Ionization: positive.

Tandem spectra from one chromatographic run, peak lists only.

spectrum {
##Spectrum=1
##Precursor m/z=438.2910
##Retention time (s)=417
1) 85.100 : 19
2) 89.059 : 64
3) 99.116 : 19
4) 102.067 : 33
5) 124.080 : 50
6) 133.085 : 107
7) 155.098 : 38
8) 177.110 : 100
9) 199.124 : 34
10) 221.140 : 44
11) 282.280 : 15
12) 329.196 : 17
13) 421.345 : 17
14) 435.279 : 28
15) 435.359 : 15
16) 435.781 : 81
17) 436.285 : 20
18) 438.288 : 1000
}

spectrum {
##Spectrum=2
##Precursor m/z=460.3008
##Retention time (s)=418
1) 85.100 : 13
2) 89.058 : 83
3) 102.068 : 12
4) 113.132 : 11
5) 124.082 : 21
6) 133.084 : 45
7) 177.110 : 22
8) 188.100 : 27
9) 254.145 : 12
10) 333.184 : 15
11) 351.203 : 13
12) 457.295 : 85
13) 457.347 : 73
14) 457.793 : 33
15) 457.832 : 13
16) 458.309 : 23
17) 458.355 : 44
18) 460.301 : 1000
}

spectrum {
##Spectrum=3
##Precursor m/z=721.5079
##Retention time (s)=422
1) 718.564 : 6
2) 721.508 : 1000
}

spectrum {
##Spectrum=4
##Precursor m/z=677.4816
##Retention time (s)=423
1) 674.530 : 7
2) 677.482 : 1000
}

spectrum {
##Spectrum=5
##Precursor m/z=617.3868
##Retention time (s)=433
1) 133.085 : 70
2) 166.090 : 86
3) 177.112 : 70
4) 221.139 : 70
5) 243.941 : 104
6) 245.934 : 83
7) 289.943 : 72
8) 329.958 : 79
9) 331.953 : 96
10) 393.972 : 115
11) 413.978 : 116
12) 455.990 : 76
13) 477.992 : 78
14) 540.006 : 194
15) 558.018 : 78
16) 615.418 : 80
17) 615.729 : 121
18) 617.382 : 1000
}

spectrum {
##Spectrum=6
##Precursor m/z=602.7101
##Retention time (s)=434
1) 80.054 : 28
2) 89.060 : 84
3) 102.067 : 28
4) 113.130 : 27
5) 133.085 : 75
6) 144.077 : 26
7) 166.091 : 60
8) 177.112 : 34
9) 188.104 : 58
10) 210.116 : 41
11) 232.129 : 28
12) 243.149 : 32
13) 254.152 : 30
14) 300.228 : 30
15) 599.418 : 27
16) 600.704 : 55
17) 601.055 : 78
18) 602.709 : 1000
}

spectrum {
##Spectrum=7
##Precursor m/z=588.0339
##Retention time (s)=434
1) 89.059 : 92
2) 124.079 : 35
3) 133.085 : 120
4) 144.078 : 43
5) 166.090 : 46
6) 177.112 : 60
7) 188.104 : 47
8) 199.124 : 25
9) 232.130 : 54
10) 254.147 : 36
11) 322.238 : 27
12) 580.706 : 25
13) 581.040 : 26
14) 584.885 : 66
15) 585.385 : 38
16) 586.020 : 28
17) 586.376 : 116
18) 588.032 : 1000
}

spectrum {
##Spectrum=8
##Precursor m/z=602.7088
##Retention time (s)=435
1) 89.058 : 86
2) 117.088 : 36
3) 124.080 : 36
4) 133.086 : 95
5) 144.078 : 51
6) 146.094 : 37
7) 166.089 : 58
8) 177.113 : 69
9) 188.100 : 49
10) 232.128 : 29
11) 276.158 : 36
12) 322.244 : 39
13) 595.380 : 39
14) 595.710 : 34
15) 599.409 : 43
16) 600.702 : 45
17) 601.056 : 149
18) 602.708 : 1000
}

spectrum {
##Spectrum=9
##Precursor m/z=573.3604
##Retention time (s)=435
1) 85.100 : 52
2) 89.060 : 86
3) 102.068 : 32
4) 133.084 : 89
5) 144.077 : 43
6) 166.091 : 93
7) 177.111 : 72
8) 188.102 : 57
9) 210.117 : 57
10) 221.136 : 38
11) 232.126 : 51
12) 279.821 : 31
13) 344.252 : 31
14) 566.030 : 45
15) 571.358 : 92
16) 571.425 : 33
17) 571.694 : 86
18) 573.357 : 1000
}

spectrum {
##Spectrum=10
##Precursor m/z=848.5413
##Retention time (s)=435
1) 89.057 : 35
2) 133.086 : 47
3) 144.078 : 8
4) 177.113 : 33
5) 283.261 : 45
6) 284.268 : 23
7) 309.187 : 10
8) 424.354 : 37
9) 446.335 : 15
10) 595.348 : 9
11) 815.548 : 9
12) 837.550 : 15
13) 838.054 : 11
14) 844.581 : 14
15) 845.544 : 16
16) 846.060 : 195
17) 846.564 : 192
18) 848.539 : 1000
}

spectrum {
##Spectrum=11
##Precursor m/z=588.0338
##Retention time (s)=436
1) 89.059 : 90
2) 133.085 : 49
3) 144.075 : 44
4) 166.089 : 39
5) 177.112 : 37
6) 188.105 : 43
7) 210.119 : 29
8) 221.121 : 27
9) 232.132 : 35
10) 235.792 : 33
11) 344.255 : 26
12) 377.222 : 36
13) 581.035 : 27
14) 584.881 : 48
15) 586.022 : 43
16) 586.053 : 36
17) 586.370 : 73
18) 588.031 : 1000
}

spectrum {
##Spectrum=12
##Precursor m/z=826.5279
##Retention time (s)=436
1) 89.060 : 26
2) 133.084 : 22
3) 144.075 : 9
4) 177.113 : 15
5) 232.128 : 7
6) 243.151 : 10
7) 265.162 : 12
8) 283.263 : 40
9) 353.221 : 8
10) 357.335 : 12
11) 377.212 : 12
12) 815.532 : 9
13) 816.043 : 9
14) 822.570 : 10
15) 823.562 : 34
16) 824.049 : 175
17) 824.551 : 213
18) 826.527 : 1000
}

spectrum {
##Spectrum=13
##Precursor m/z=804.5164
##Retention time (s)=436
1) 89.059 : 47
2) 117.090 : 15
3) 133.087 : 36
4) 166.087 : 14
5) 177.112 : 37
6) 188.104 : 13
7) 221.137 : 17
8) 243.151 : 31
9) 265.160 : 13
10) 283.263 : 90
11) 287.179 : 14
12) 313.311 : 13
13) 793.519 : 16
14) 794.027 : 13
15) 801.508 : 16
16) 802.035 : 181
17) 802.538 : 214
18) 804.515 : 1000
}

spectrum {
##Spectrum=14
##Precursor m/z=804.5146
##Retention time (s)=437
1) 89.059 : 19
2) 117.093 : 8
3) 133.086 : 42
4) 161.119 : 8
5) 177.111 : 26
6) 199.126 : 10
7) 210.119 : 8
8) 221.139 : 9
9) 243.152 : 13
10) 265.163 : 8
11) 283.263 : 36
12) 313.312 : 11
13) 793.518 : 9
14) 794.023 : 11
15) 801.499 : 16
16) 802.037 : 213
17) 802.538 : 194
18) 804.514 : 1000
}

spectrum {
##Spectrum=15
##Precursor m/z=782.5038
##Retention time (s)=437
1) 89.058 : 40
2) 117.085 : 10
3) 124.081 : 10
4) 133.085 : 63
5) 144.077 : 11
6) 177.114 : 41
7) 199.124 : 11
8) 221.139 : 19
9) 265.162 : 15
10) 283.262 : 99
11) 313.308 : 10
12) 357.335 : 11
13) 377.216 : 15
14) 772.007 : 18
15) 779.534 : 29
16) 780.024 : 171
17) 780.527 : 193
18) 782.500 : 1000
}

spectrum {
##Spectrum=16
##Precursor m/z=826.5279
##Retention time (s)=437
1) 89.059 : 43
2) 133.085 : 32
3) 144.079 : 13
4) 177.111 : 22
5) 184.077 : 10
6) 210.117 : 9
7) 232.136 : 10
8) 265.169 : 9
9) 283.263 : 39
10) 284.270 : 13
11) 793.517 : 12
12) 794.026 : 14
13) 794.545 : 16
14) 815.538 : 10
15) 823.578 : 79
16) 824.050 : 132
17) 824.554 : 202
18) 826.527 : 1000
}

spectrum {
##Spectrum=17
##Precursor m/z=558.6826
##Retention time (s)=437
1) 89.058 : 111
2) 117.091 : 43
3) 124.081 : 37
4) 133.085 : 72
5) 144.078 : 65
6) 166.091 : 99
7) 177.112 : 114
8) 188.103 : 37
9) 210.118 : 74
10) 232.131 : 53
11) 235.788 : 31
12) 254.146 : 35
13) 279.824 : 39
14) 476.938 : 30
15) 551.681 : 29
16) 556.674 : 87
17) 557.013 : 62
18) 558.681 : 1000
}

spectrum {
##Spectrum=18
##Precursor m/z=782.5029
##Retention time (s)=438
1) 89.058 : 40
2) 133.086 : 33
3) 177.112 : 23
4) 199.125 : 9
5) 221.137 : 17
6) 243.154 : 8
7) 283.263 : 40
8) 284.268 : 10
9) 313.314 : 10
10) 377.218 : 7
11) 749.993 : 7
12) 771.510 : 20
13) 772.015 : 17
14) 779.496 : 25
15) 779.550 : 30
16) 780.022 : 184
17) 780.526 : 198
18) 782.500 : 1000
}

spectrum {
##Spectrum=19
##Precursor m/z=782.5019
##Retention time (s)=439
1) 89.057 : 17
2) 133.085 : 21
3) 177.112 : 17
4) 210.116 : 9
5) 221.135 : 11
6) 254.139 : 9
7) 265.163 : 8
8) 283.264 : 30
9) 391.291 : 14
10) 419.323 : 53
11) 749.493 : 9
12) 749.995 : 9
13) 771.506 : 15
14) 772.008 : 9
15) 779.545 : 54
16) 780.024 : 138
17) 780.523 : 178
18) 782.501 : 1000
}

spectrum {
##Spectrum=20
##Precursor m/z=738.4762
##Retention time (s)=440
1) 89.058 : 35
2) 131.078 : 16
3) 133.087 : 35
4) 166.090 : 9
5) 177.112 : 22
6) 221.136 : 21
7) 243.151 : 14
8) 283.264 : 42
9) 322.242 : 8
10) 369.307 : 9
11) 377.214 : 10
12) 727.482 : 18
13) 727.983 : 16
14) 735.471 : 20
15) 735.524 : 32
16) 735.998 : 161
17) 736.497 : 143
18) 738.474 : 1000
}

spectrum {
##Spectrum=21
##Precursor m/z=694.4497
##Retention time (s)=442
1) 89.059 : 44
2) 133.086 : 48
3) 144.076 : 8
4) 166.088 : 8
5) 177.112 : 41
6) 199.124 : 17
7) 221.138 : 24
8) 265.166 : 12
9) 283.262 : 40
10) 284.266 : 9
11) 313.310 : 14
12) 683.454 : 22
13) 683.961 : 21
14) 684.465 : 12
15) 691.495 : 45
16) 691.970 : 165
17) 692.472 : 135
18) 694.448 : 1000
}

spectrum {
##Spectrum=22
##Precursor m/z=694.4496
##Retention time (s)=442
1) 89.059 : 55
2) 133.085 : 41
3) 166.090 : 11
4) 177.112 : 39
5) 199.125 : 8
6) 254.139 : 8
7) 265.165 : 10
8) 283.265 : 23
9) 331.173 : 8
10) 377.210 : 10
11) 683.459 : 18
12) 683.956 : 13
13) 684.461 : 14
14) 691.437 : 22
15) 691.493 : 50
16) 691.971 : 144
17) 692.474 : 110
18) 694.447 : 1000
}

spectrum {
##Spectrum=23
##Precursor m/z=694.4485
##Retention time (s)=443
1) 85.101 : 10
2) 89.058 : 26
3) 133.085 : 36
4) 166.089 : 13
5) 177.112 : 28
6) 188.101 : 12
7) 199.128 : 9
8) 221.140 : 25
9) 243.152 : 16
10) 265.164 : 20
11) 661.942 : 9
12) 683.457 : 29
13) 683.960 : 30
14) 691.440 : 18
15) 691.498 : 43
16) 691.970 : 197
17) 692.469 : 138
18) 694.448 : 1000
}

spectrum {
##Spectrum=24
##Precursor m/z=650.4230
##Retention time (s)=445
1) 89.058 : 38
2) 133.085 : 63
3) 155.098 : 13
4) 177.112 : 44
5) 199.127 : 20
6) 221.138 : 28
7) 232.130 : 10
8) 283.266 : 13
9) 300.232 : 9
10) 309.184 : 10
11) 344.252 : 11
12) 617.422 : 10
13) 639.435 : 30
14) 639.934 : 24
15) 647.470 : 35
16) 647.943 : 123
17) 648.447 : 112
18) 650.422 : 1000
}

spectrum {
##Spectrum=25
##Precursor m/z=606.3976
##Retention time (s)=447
1) 89.059 : 62
2) 102.067 : 11
3) 133.085 : 63
4) 166.090 : 11
5) 177.113 : 49
6) 199.126 : 14
7) 210.116 : 10
8) 221.138 : 38
9) 243.155 : 11
10) 265.165 : 10
11) 483.279 : 12
12) 595.406 : 25
13) 595.904 : 26
14) 603.389 : 15
15) 603.446 : 29
16) 603.917 : 66
17) 604.419 : 66
18) 606.396 : 1000
}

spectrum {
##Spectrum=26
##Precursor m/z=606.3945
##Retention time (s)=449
1) 89.059 : 26
2) 133.085 : 31
3) 166.091 : 13
4) 177.112 : 23
5) 188.104 : 14
6) 232.130 : 16
7) 254.143 : 17
8) 309.280 : 30
9) 377.214 : 8
10) 591.436 : 13
11) 595.405 : 35
12) 595.906 : 11
13) 596.401 : 8
14) 603.384 : 11
15) 603.433 : 14
16) 603.917 : 55
17) 604.417 : 58
18) 606.396 : 1000
}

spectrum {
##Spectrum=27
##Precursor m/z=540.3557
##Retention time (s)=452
1) 89.058 : 39
2) 133.084 : 34
3) 144.074 : 20
4) 166.087 : 17
5) 177.108 : 29
6) 188.103 : 16
7) 221.137 : 24
8) 232.129 : 28
9) 237.161 : 23
10) 276.155 : 15
11) 322.241 : 16
12) 529.367 : 25
13) 529.865 : 20
14) 537.409 : 14
15) 537.881 : 21
16) 538.377 : 45
17) 538.456 : 82
18) 540.356 : 1000
}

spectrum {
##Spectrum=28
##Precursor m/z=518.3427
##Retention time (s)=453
1) 89.058 : 46
2) 111.073 : 11
3) 133.086 : 27
4) 177.111 : 41
5) 210.116 : 22
6) 298.173 : 11
7) 309.278 : 82
8) 310.288 : 22
9) 313.270 : 12
10) 368.328 : 14
11) 388.281 : 12
12) 395.225 : 13
13) 503.391 : 12
14) 507.854 : 25
15) 515.335 : 15
16) 515.818 : 14
17) 516.351 : 11
18) 518.343 : 1000
}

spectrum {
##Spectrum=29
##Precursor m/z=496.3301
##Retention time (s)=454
1) 89.058 : 48
2) 133.084 : 34
3) 144.074 : 13
4) 155.103 : 11
5) 166.090 : 12
6) 177.113 : 32
7) 188.103 : 15
8) 199.122 : 11
9) 232.128 : 12
10) 254.141 : 15
11) 313.273 : 17
12) 344.753 : 12
13) 373.216 : 17
14) 373.712 : 15
15) 485.342 : 26
16) 493.348 : 24
17) 494.359 : 15
18) 496.330 : 1000
}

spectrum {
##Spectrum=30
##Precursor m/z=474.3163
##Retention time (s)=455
1) 89.058 : 36
2) 133.084 : 40
3) 144.077 : 17
4) 155.097 : 18
5) 168.108 : 17
6) 177.113 : 45
7) 210.112 : 19
8) 217.145 : 15
9) 232.129 : 17
10) 283.269 : 24
11) 309.280 : 33
12) 313.275 : 16
13) 351.198 : 28
14) 455.367 : 28
15) 471.322 : 18
16) 471.361 : 22
17) 472.348 : 19
18) 474.316 : 1000
}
